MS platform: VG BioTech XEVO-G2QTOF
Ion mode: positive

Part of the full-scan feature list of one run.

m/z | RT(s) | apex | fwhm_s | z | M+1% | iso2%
189.965 | 758 | 1.1e2 | 12 | - | - | -
153.142 | 759 | 2.3e2 | 3 | - | - | -
225.160 | 759 | 1.9e2 | 5 | - | - | -
180.990 | 759 | 1.7e2 | 12 | - | - | -
279.094 | 759 | 1.4e2 | 8 | - | - | -
349.177 | 760 | 2.9e2 | 6 | - | - | -
254.161 | 760 | 1.5e2 | 7 | - | - | -
129.065 | 760 | 1.3e2 | 12 | - | - | -
89.507 | 760 | 2.6e2 | 10 | - | - | -
236.146 | 760 | 2.5e2 | 6 | - | - | -
363.151 | 760 | 2.2e2 | 7 | - | - | -
136.020 | 761 | 1.8e2 | 3 | - | - | -
70.065 | 762 | 2.5e2 | 7 | - | - | -
367.190 | 762 | 2.2e2 | 19 | - | - | -
138.994 | 762 | 1.4e2 | 8 | - | - | -
198.150 | 762 | 2.0e2 | 6 | - | - | -
565.145 | 763 | 2.2e2 | 4 | - | - | -
234.972 | 763 | 1.2e2 | 5 | - | - | -
236.966 | 765 | 2.4e2 | 7 | - | - | -
353.214 | 765 | 1.6e2 | 7 | - | - | -
129.111 | 766 | 2.4e2 | 12 | - | - | -
144.989 | 766 | 3.4e2 | 4 | - | - | -
116.070 | 766 | 3.0e2 | 3 | - | - | -
286.906 | 766 | 2.1e2 | 5 | - | - | -
113.516 | 768 | 3.0e2 | 4 | - | - | -
143.981 | 768 | 3.0e2 | 7 | - | - | -
84.082 | 768 | 2.7e2 | 4 | - | - | -
449.110 | 768 | 2.2e2 | 8 | - | - | -
136.061 | 768 | 1.5e2 | 6 | - | - | -
173.129 | 768 | 1.3e2 | 5 | - | - | -
133.030 | 768 | 1.2e2 | 5 | - | - | -
148.063 | 769 | 3.2e2 | 4 | - | - | -
91.005 | 769 | 2.4e2 | 6 | - | - | -
99.511 | 770 | 3.5e2 | 7 | - | - | -
163.034 | 770 | 1.1e2 | 4 | - | - | -
156.986 | 771 | 3.2e2 | 3 | - | - | -
125.964 | 771 | 1.8e2 | 5 | - | - | -
163.042 | 771 | 1.5e2 | 4 | - | - | -
154.965 | 771 | 2.5e2 | 4 | - | - | -
313.912 | 771 | 1.8e2 | 4 | - | - | -
130.005 | 773 | 1.2e2 | 3 | - | - | -
193.008 | 773 | 1.6e2 | 2 | - | - | -
199.983 | 773 | 1.2e2 | 3 | - | - | -
171.963 | 774 | 1.1e2 | 4 | - | - | -
144.978 | 774 | 2.0e2 | 3 | - | - | -
258.883 | 774 | 2.6e2 | 2 | - | - | -
150.988 | 774 | 1.5e2 | 2 | - | - | -
161.977 | 774 | 1.4e2 | 2 | - | - | -
124.952 | 774 | 1.3e2 | 2 | - | - | -
258.910 | 775 | 2.6e2 | 3 | - | - | -
243.887 | 775 | 1.9e2 | 2 | - | - | -
201.973 | 775 | 1.4e2 | 2 | - | - | -
159.982 | 775 | 1.3e2 | 5 | - | - | -
284.915 | 775 | 3.1e2 | 2 | - | - | -
249.910 | 775 | 2.9e2 | 3 | - | - | -
354.835 | 775 | 2.8e2 | 3 | - | - | -
353.836 | 775 | 2.3e2 | 3 | - | - | -
243.877 | 775 | 1.8e2 | 2 | - | - | -
147.932 | 775 | 1.6e2 | 1 | - | - | -
354.844 | 775 | 2.9e2 | 2 | - | - | -
130.964 | 775 | 2.9e2 | 2 | - | - | -
353.830 | 775 | 2.5e2 | 2 | - | - | -
253.907 | 775 | 2.2e2 | 3 | - | - | -
313.812 | 775 | 1.6e2 | 2 | - | - | -
108.960 | 775 | 1.2e2 | 5 | - | - | -
413.733 | 775 | 1.2e2 | 2 | - | - | -
313.905 | 775 | 1.2e2 | 5 | - | - | -
160.982 | 776 | 3.2e2 | 3 | 2 | 23 | -
258.913 | 776 | 2.1e2 | 3 | - | - | -
196.997 | 776 | 1.5e2 | 1 | - | - | -
113.016 | 776 | 1.8e2 | 5 | - | - | -
249.916 | 776 | 1.6e2 | 4 | - | - | -
149.931 | 776 | 1.5e2 | 3 | - | - | -
341.810 | 776 | 2.4e2 | 3 | - | - | -
213.887 | 776 | 1.8e2 | 4 | - | - | -
140.951 | 776 | 2.7e2 | 2 | - | - | -
213.891 | 776 | 2.3e2 | 2 | - | - | -
254.907 | 776 | 2.1e2 | 6 | - | - | -
178.986 | 776 | 1.6e2 | 4 | - | - | -
139.965 | 776 | 1.3e2 | 3 | - | - | -
158.003 | 777 | 2.6e2 | 10 | - | - | -
112.519 | 777 | 1.5e2 | 9 | - | - | -
139.987 | 777 | 3.0e2 | 4 | - | - | -
146.979 | 777 | 1.8e2 | 8 | - | - | -
169.000 | 777 | 1.5e2 | 3 | - | - | -
142.123 | 777 | 1.3e2 | 5 | - | - | -
242.884 | 778 | 2.7e2 | 7 | - | - | -
109.520 | 778 | 1.7e2 | 4 | - | - | -
170.967 | 778 | 1.2e2 | 8 | - | - | -
115.961 | 778 | 1.6e2 | 9 | - | - | -
108.023 | 778 | 1.4e2 | 6 | - | - | -
90.008 | 778 | 1.2e2 | 16 | - | - | -
88.509 | 779 | 1.6e2 | 5 | - | - | -
181.975 | 779 | 1.5e2 | 7 | - | - | -
152.994 | 779 | 1.2e2 | 8 | - | - | -
159.963 | 780 | 2.8e2 | 4 | - | - | -
137.987 | 780 | 2.0e2 | 4 | - | - | -
156.968 | 780 | 1.9e2 | 4 | - | - | -
141.983 | 780 | 1.9e2 | 10 | - | - | -
140.994 | 780 | 2.1e2 | 8 | - | - | -
180.990 | 782 | 3.4e2 | 12 | - | - | -
169.960 | 782 | 3.0e2 | 6 | - | - | -
111.983 | 782 | 2.3e2 | 14 | - | - | -
200.998 | 782 | 1.9e2 | 4 | - | - | -
196.995 | 782 | 1.8e2 | 5 | - | - | -
188.956 | 782 | 1.7e2 | 8 | - | - | -
219.930 | 782 | 1.4e2 | 4 | - | - | -
242.425 | 782 | 1.4e2 | 15 | - | - | -
138.478 | 782 | 1.3e2 | 6 | - | - | -
153.012 | 782 | 1.0e2 | 7 | - | - | -
113.019 | 783 | 1.0e2 | 9 | - | - | -
109.024 | 784 | 2.2e2 | 12 | - | - | -
186.985 | 784 | 2.0e2 | 7 | - | - | -
183.967 | 784 | 1.5e2 | 10 | - | - | -
156.966 | 784 | 3.4e2 | 5 | - | - | -
200.973 | 784 | 1.2e2 | 7 | - | - | -
147.971 | 785 | 3.2e2 | 8 | - | - | -
183.986 | 785 | 2.8e2 | 12 | - | - | -
172.994 | 785 | 1.7e2 | 5 | - | - | -
91.500 | 785 | 1.5e2 | 5 | - | - | -
140.997 | 785 | 1.4e2 | 15 | - | - | -
172.958 | 786 | 1.9e2 | 14 | - | - | -
137.963 | 786 | 1.5e2 | 24 | - | - | -
90.509 | 786 | 2.6e2 | 8 | - | - | -
242.887 | 786 | 1.3e2 | 7 | - | - | -
155.971 | 786 | 1.3e2 | 7 | - | - | -
112.954 | 786 | 1.3e2 | 7 | - | - | -
97.963 | 786 | 1.1e2 | 7 | - | - | -
154.966 | 787 | 3.4e2 | 14 | - | - | -
172.954 | 787 | 1.3e2 | 15 | - | - | -
183.989 | 788 | 2.5e2 | 8 | - | - | -
223.990 | 788 | 2.1e2 | 6 | - | - | -
200.995 | 788 | 1.6e2 | 5 | - | - | -
275.890 | 788 | 1.5e2 | 5 | - | - | -
190.959 | 788 | 1.4e2 | 6 | - | - | -
97.973 | 788 | 1.4e2 | 6 | - | - | -
137.985 | 788 | 1.1e2 | 3 | - | - | -
115.966 | 788 | 1.1e2 | 7 | - | - | -
114.964 | 788 | 1.0e2 | 9 | - | - | -
140.949 | 789 | 1.5e2 | 8 | - | - | -
102.033 | 789 | 1.5e2 | 5 | - | - | -
131.966 | 789 | 1.4e2 | 6 | - | - | -
193.932 | 789 | 1.2e2 | 12 | - | - | -
114.971 | 789 | 1.2e2 | 7 | - | - | -
148.976 | 789 | 1.2e2 | 6 | - | - | -
111.967 | 789 | 1.0e2 | 16 | - | - | -
145.927 | 790 | 1.3e2 | 8 | - | - | -
184.959 | 790 | 1.2e2 | 8 | - | - | -
96.960 | 791 | 3.2e2 | 17 | - | - | -
193.927 | 791 | 1.8e2 | 5 | - | - | -
208.943 | 791 | 1.2e2 | 17 | - | - | -
236.941 | 791 | 1.4e2 | 8 | - | - | -
144.978 | 791 | 1.2e2 | 4 | - | - | -
202.947 | 792 | 3.0e2 | 3 | - | - | -
241.883 | 792 | 2.2e2 | 5 | - | - | -
196.000 | 793 | 1.2e2 | 5 | - | - | -
147.931 | 793 | 1.0e2 | 7 | - | - | -
182.963 | 793 | 2.8e2 | 8 | - | - | -
98.514 | 793 | 2.7e2 | 3 | - | - | -
187.960 | 793 | 1.4e2 | 5 | - | - | -
303.880 | 794 | 1.4e2 | 4 | - | - | -
111.986 | 794 | 1.3e2 | 8 | - | - | -
186.982 | 794 | 3.2e2 | 3 | - | - | -
126.975 | 794 | 2.0e2 | 2 | - | - | -
163.942 | 794 | 1.4e2 | 12 | - | - | -
180.993 | 795 | 2.1e2 | 8 | - | - | -
182.956 | 795 | 1.7e2 | 6 | - | - | -
219.926 | 795 | 1.5e2 | 4 | - | - | -
145.933 | 795 | 1.2e2 | 5 | - | - | -
110.518 | 795 | 1.0e2 | 4 | - | - | -
143.955 | 796 | 2.3e2 | 7 | - | - | -
145.955 | 796 | 1.4e2 | 6 | - | - | -
96.964 | 798 | 2.1e2 | 5 | - | - | -
195.994 | 798 | 1.5e2 | 8 | - | - | -
187.965 | 798 | 1.2e2 | 11 | - | - | -
114.973 | 798 | 1.1e2 | 7 | - | - | -
131.929 | 798 | 1.1e2 | 7 | - | - | -
193.934 | 798 | 1.2e2 | 4 | - | - | -
89.510 | 799 | 2.1e2 | 6 | - | - | -
102.034 | 799 | 1.2e2 | 6 | - | - | -
169.960 | 799 | 1.0e2 | 5 | - | - | -
172.979 | 799 | 1.5e2 | 5 | - | - | -
159.970 | 800 | 3.2e2 | 10 | - | - | -
114.970 | 800 | 1.2e2 | 6 | - | - | -
180.990 | 801 | 1.5e2 | 5 | - | - | -
128.967 | 801 | 1.3e2 | 5 | - | - | -
131.968 | 801 | 1.3e2 | 5 | - | - | -
303.885 | 801 | 2.4e2 | 3 | - | - | -
128.971 | 801 | 1.9e2 | 9 | - | - | -
145.930 | 802 | 2.8e2 | 2 | - | - | -
126.970 | 802 | 1.4e2 | 2 | - | - | -
275.892 | 802 | 1.2e2 | 3 | - | - | -
98.513 | 802 | 1.9e2 | 3 | - | - | -
112.957 | 802 | 1.7e2 | 5 | - | - | -
169.968 | 803 | 1.5e2 | 4 | - | - | -
158.003 | 803 | 1.3e2 | 10 | - | - | -
89.506 | 803 | 2.7e2 | 4 | - | - | -
112.022 | 803 | 1.6e2 | 2 | - | - | -
208.940 | 803 | 1.3e2 | 5 | - | - | -
154.989 | 804 | 2.7e2 | 5 | - | - | -
